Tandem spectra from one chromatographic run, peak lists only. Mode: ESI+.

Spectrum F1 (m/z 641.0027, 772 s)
```
- 640.9940, 139
- 619.9680, 133
- 603.0142, 110
- 602.0231, 1000
- 585.0311, 119
- 568.8358, 150
- 496.9749, 129
- 492.6597, 115
- 331.0005, 133
- 167.0432, 163
```

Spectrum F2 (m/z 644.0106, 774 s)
```
- 644.0115, 1000
- 637.9630, 105
- 622.0275, 79
- 602.0297, 338
- 601.9433, 99
- 582.0203, 162
- 520.0059, 86
- 408.9106, 84
- 290.9165, 77
- 231.9757, 107
```

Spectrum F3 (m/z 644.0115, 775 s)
```
- 644.0085, 1000
- 619.9734, 117
- 617.9542, 158
- 603.0476, 149
- 602.0180, 480
- 520.0078, 117
- 447.0578, 143
- 442.9660, 122
- 372.9516, 119
- 338.8506, 143
```

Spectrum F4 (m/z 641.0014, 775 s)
```
- 641.0059, 427
- 637.9990, 364
- 622.0311, 281
- 602.0248, 1000
- 539.9982, 334
- 538.0728, 233
- 538.0306, 212
- 521.8510, 245
- 233.8931, 242
- 230.8900, 209
```

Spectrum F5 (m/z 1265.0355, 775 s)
```
- 1139.1272, 71
- 1076.3464, 58
- 647.5527, 57
- 645.0099, 116
- 644.0123, 1000
- 622.0248, 106
- 618.6451, 64
- 593.0912, 51
- 561.6986, 55
- 288.1587, 54
```

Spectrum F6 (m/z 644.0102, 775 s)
```
- 644.0070, 1000
- 603.0208, 114
- 602.0217, 383
- 569.3314, 100
- 529.2451, 121
- 498.9593, 124
- 292.9871, 135
- 245.9466, 95
- 228.9617, 143
- 175.9628, 117
```

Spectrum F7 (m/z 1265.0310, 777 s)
```
- 941.0888, 76
- 895.8267, 89
- 821.0153, 79
- 645.0220, 117
- 644.0145, 1000
- 622.0297, 75
- 546.7249, 67
- 468.6953, 67
- 303.8165, 109
- 204.0084, 73
```

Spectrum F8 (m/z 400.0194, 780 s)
```
- 373.9684, 359
- 353.9601, 243
- 331.9503, 221
- 317.9769, 174
- 291.9369, 161
- 247.9290, 165
- 227.9304, 174
- 133.9680, 543
- 115.9588, 1000
- 113.9622, 231
```

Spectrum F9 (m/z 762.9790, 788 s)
```
- 739.9709, 352
- 722.9546, 202
- 721.9572, 814
- 695.9667, 459
- 677.9565, 1000
- 622.0335, 454
- 602.0098, 373
- 440.0139, 154
- 364.8777, 181
- 353.9584, 166
```

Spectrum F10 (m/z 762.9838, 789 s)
```
- 739.9719, 268
- 721.9611, 600
- 695.9930, 274
- 678.9545, 330
- 678.0387, 232
- 677.9675, 1000
- 637.9451, 191
- 602.0398, 453
- 541.0318, 216
- 540.0189, 293
```

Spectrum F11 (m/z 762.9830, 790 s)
```
- 739.9807, 351
- 721.9494, 1000
- 695.9711, 872
- 677.9552, 976
- 675.9601, 185
- 603.0336, 271
- 602.0253, 563
- 539.9977, 240
- 502.0067, 192
- 455.9825, 229
```

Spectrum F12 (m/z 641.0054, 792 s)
```
- 603.0326, 132
- 602.0699, 157
- 602.0186, 1000
- 582.0221, 133
- 540.0074, 96
- 456.0042, 136
- 420.7967, 116
- 380.7980, 105
- 330.9095, 108
- 307.8100, 102
```

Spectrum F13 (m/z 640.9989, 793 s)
```
- 619.9645, 157
- 603.0218, 392
- 602.0311, 1000
- 563.0316, 164
- 520.7172, 182
- 485.1659, 196
- 437.9688, 198
- 356.9131, 233
- 319.0505, 205
- 231.0887, 194
```

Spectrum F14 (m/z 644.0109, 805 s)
```
- 644.0139, 1000
- 641.0245, 188
- 637.9688, 138
- 622.0104, 123
- 603.0206, 176
- 602.0251, 510
- 582.0129, 132
- 540.0195, 173
- 305.8544, 128
- 269.9937, 131
```

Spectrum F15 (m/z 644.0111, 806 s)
```
- 644.0192, 1000
- 603.0317, 158
- 602.0220, 256
- 582.0005, 135
- 560.0510, 78
- 460.0063, 77
- 455.7844, 83
- 336.9463, 105
- 306.8613, 110
- 276.9895, 85
```

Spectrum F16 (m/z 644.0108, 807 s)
```
- 644.0131, 1000
- 602.0782, 224
- 602.0178, 647
- 599.9271, 135
- 540.0045, 180
- 539.7576, 143
- 518.0104, 135
- 426.7137, 139
- 214.9177, 169
- 204.9522, 139
```

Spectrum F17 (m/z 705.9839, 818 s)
```
- 705.9852, 323
- 644.0057, 1000
- 643.9532, 101
- 643.6452, 150
- 622.0353, 126
- 603.0228, 109
- 602.0189, 833
- 582.0202, 194
- 572.6608, 100
- 483.3554, 154
```

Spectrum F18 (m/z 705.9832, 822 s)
```
- 645.0112, 185
- 644.0164, 968
- 622.0265, 248
- 620.0045, 122
- 602.0314, 1000
- 582.0229, 117
- 561.9794, 108
- 424.8445, 132
- 289.9989, 111
- 252.8813, 155
```

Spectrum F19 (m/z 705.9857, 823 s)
```
- 705.9783, 618
- 685.9995, 125
- 645.0248, 228
- 644.0179, 1000
- 622.0413, 123
- 603.0333, 181
- 602.0209, 872
- 582.0272, 168
- 406.3811, 130
- 147.9949, 125
```

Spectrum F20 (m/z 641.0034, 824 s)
```
- 640.9938, 75
- 603.0344, 180
- 602.0257, 1000
- 562.0205, 81
- 539.9744, 86
- 517.9835, 70
- 457.9603, 86
- 373.3227, 70
- 289.9892, 131
- 282.8960, 63
```

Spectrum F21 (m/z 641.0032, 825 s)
```
- 641.0076, 283
- 631.0050, 82
- 622.0379, 269
- 604.0331, 118
- 602.0258, 1000
- 582.0144, 156
- 559.7114, 79
- 500.0053, 100
- 450.6818, 110
- 294.8680, 96
```

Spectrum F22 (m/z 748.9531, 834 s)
```
- 727.9450, 143
- 722.9539, 139
- 706.9886, 230
- 705.9836, 1000
- 622.0314, 230
- 602.0161, 298
- 540.0028, 149
- 502.8408, 234
- 500.7326, 159
- 477.9814, 145
```

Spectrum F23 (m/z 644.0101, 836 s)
```
- 644.0079, 1000
- 603.0421, 102
- 602.0150, 440
- 582.0190, 183
- 477.9857, 73
- 449.9206, 77
- 406.7739, 84
- 329.9782, 77
- 186.9585, 64
- 174.9706, 68
```

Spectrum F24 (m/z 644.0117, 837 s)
```
- 644.0159, 1000
- 619.9780, 85
- 603.0220, 143
- 602.0354, 437
- 582.0089, 190
- 562.0025, 100
- 511.0443, 77
- 455.9899, 97
- 410.9447, 76
- 125.9907, 118
```

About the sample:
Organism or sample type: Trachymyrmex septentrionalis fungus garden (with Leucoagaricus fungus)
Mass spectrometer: maXis
Study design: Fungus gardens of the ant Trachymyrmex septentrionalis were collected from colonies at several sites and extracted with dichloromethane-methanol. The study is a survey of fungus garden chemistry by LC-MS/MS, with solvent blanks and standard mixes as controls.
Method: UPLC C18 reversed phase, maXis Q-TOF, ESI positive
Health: healthy
Material: fungus garden
Extract: dichloromethane-methanol 2:1
Latitude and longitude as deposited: 33.08 N, 81.77 W
Setting: Georgia (colony collection site)
Title: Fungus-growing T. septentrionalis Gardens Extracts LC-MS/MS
